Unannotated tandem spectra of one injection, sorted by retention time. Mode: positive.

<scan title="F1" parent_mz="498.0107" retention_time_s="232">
<mzs>119.060 143.057 159.082 160.087 161.087 211.021 214.945 229.102 230.093 230.864 242.105 243.072 263.024 275.131 293.100 297.001 316.013 316.866 316.916 332.893 339.176 358.869 360.262 381.086 394.884 425.247 435.179 435.246</mzs>
<intensities>287 160 182 999 224 246 164 173 82 187 242 205 214 164 182 169 105 224 233 228 160 205 237 187 187 110 87 123</intensities>
</scan>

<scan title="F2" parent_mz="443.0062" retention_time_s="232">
<mzs>150.034 175.189 193.049 193.959 221.052 222.908 233.058 275.154 313.098 321.314 351.167 424.862 441.333</mzs>
<intensities>444 185 999 379 185 46 278 351 342 416 130 102 287</intensities>
</scan>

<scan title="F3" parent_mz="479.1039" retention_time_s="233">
<mzs>100.948 101.904 104.055 112.076 119.071 121.067 122.068 124.067 128.993 135.004 165.130 167.087 183.149 211.144 213.151 266.185 281.002 289.056 294.192 298.863 300.079 331.127 342.179 348.228 349.212 350.246 352.302 464.252</mzs>
<intensities>84 94 123 581 92 999 191 100 94 105 80 88 342 149 103 195 102 90 92 94 82 84 123 312 82 96 103 82</intensities>
</scan>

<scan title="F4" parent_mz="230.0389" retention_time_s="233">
<mzs>108.023 120.040 120.966 128.052 143.171 146.059 156.048 157.059 174.053 175.060 212.908</mzs>
<intensities>145 45 127 190 119 276 142 153 999 261 138</intensities>
</scan>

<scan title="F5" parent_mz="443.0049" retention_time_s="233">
<mzs>110.049 131.033 149.021 163.037 165.043 165.063 190.131 193.049 194.053 217.230 219.012 242.092 254.104 254.876 284.852 290.066 290.802 315.950 339.190 347.069 348.918 358.037 359.201</mzs>
<intensities>250 378 341 288 250 83 341 999 227 197 356 242 303 257 144 189 257 371 235 189 227 220 174</intensities>
</scan>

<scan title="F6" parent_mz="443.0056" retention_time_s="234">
<mzs>131.971 135.045 149.034 156.019 163.037 168.040 170.901 172.949 179.963 184.055 193.052 199.112 211.082 221.134 226.943 229.089 233.068 240.115 280.969 293.101 295.966 303.224 305.057 312.256 364.973 368.326 371.718 391.180</mzs>
<intensities>609 640 796 999 687 484 687 624 546 609 734 484 531 609 593 515 718 828 656 562 656 531 578 624 624 609 562 640</intensities>
</scan>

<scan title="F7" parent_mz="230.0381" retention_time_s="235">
<mzs>99.077 120.050 122.948 128.055 129.051 146.058 147.065 156.045 168.038 171.140 174.055 174.091 175.057 195.898 200.110</mzs>
<intensities>327 253 265 210 247 524 339 456 240 278 999 240 333 240 204</intensities>
</scan>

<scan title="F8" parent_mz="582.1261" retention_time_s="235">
<mzs>102.069 107.963 133.087 158.084 196.986 207.824 225.276 309.068 320.829 362.866 375.890 382.856 399.792 405.956 407.992 413.283 417.937 419.081 427.837 443.163 459.137 477.127 496.155 522.228 563.288 578.998 579.290</mzs>
<intensities>772 469 469 500 908 76 76 394 348 999 742 514 454 848 363 802 151 500 757 485 560 454 560 651 500 257 485</intensities>
</scan>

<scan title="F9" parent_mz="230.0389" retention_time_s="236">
<mzs>99.064 104.116 106.067 120.046 120.066 121.040 128.053 129.029 129.048 132.044 144.046 146.059 152.900 156.046 157.045 174.021 174.056 175.061 192.070 200.077</mzs>
<intensities>76 43 64 207 75 79 67 70 84 85 91 81 51 163 60 52 999 262 58 69</intensities>
</scan>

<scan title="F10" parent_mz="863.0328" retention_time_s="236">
<mzs>189.185 212.084 325.118 330.241 370.821 377.029 380.010 403.114 421.815 442.999 443.152 444.160 445.141 445.180 459.125 470.901 493.985 517.975 542.974 597.014 644.697 685.868 687.933 718.031 754.032 756.729 827.492 847.547</mzs>
<intensities>110 116 116 119 79 91 125 79 85 93 999 252 82 229 82 127 82 88 85 88 91 99 96 91 85 93 74 136</intensities>
</scan>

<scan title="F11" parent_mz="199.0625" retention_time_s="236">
<mzs>101.949 118.046 120.955 138.951 140.949 156.076 156.958 170.077</mzs>
<intensities>400 457 999 323 342 257 514 438</intensities>
</scan>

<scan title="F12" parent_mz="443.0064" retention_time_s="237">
<mzs>125.063 148.066 149.017 158.816 159.016 163.039 189.043 193.051 194.048 203.027 211.085 219.053 227.067 264.038 284.772 322.814 332.244 341.239 356.303 365.198 378.813 397.095 406.879 427.286 428.072 429.478 439.413 441.497</mzs>
<intensities>468 354 520 510 458 510 426 333 416 458 999 322 333 343 281 447 437 291 354 395 426 374 500 374 385 406 437 312</intensities>
</scan>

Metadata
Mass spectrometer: maXis
Method: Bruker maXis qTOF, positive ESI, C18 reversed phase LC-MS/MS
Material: natural product library compound MLS001140850
Run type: standard
Study: NIH Natural Products Library
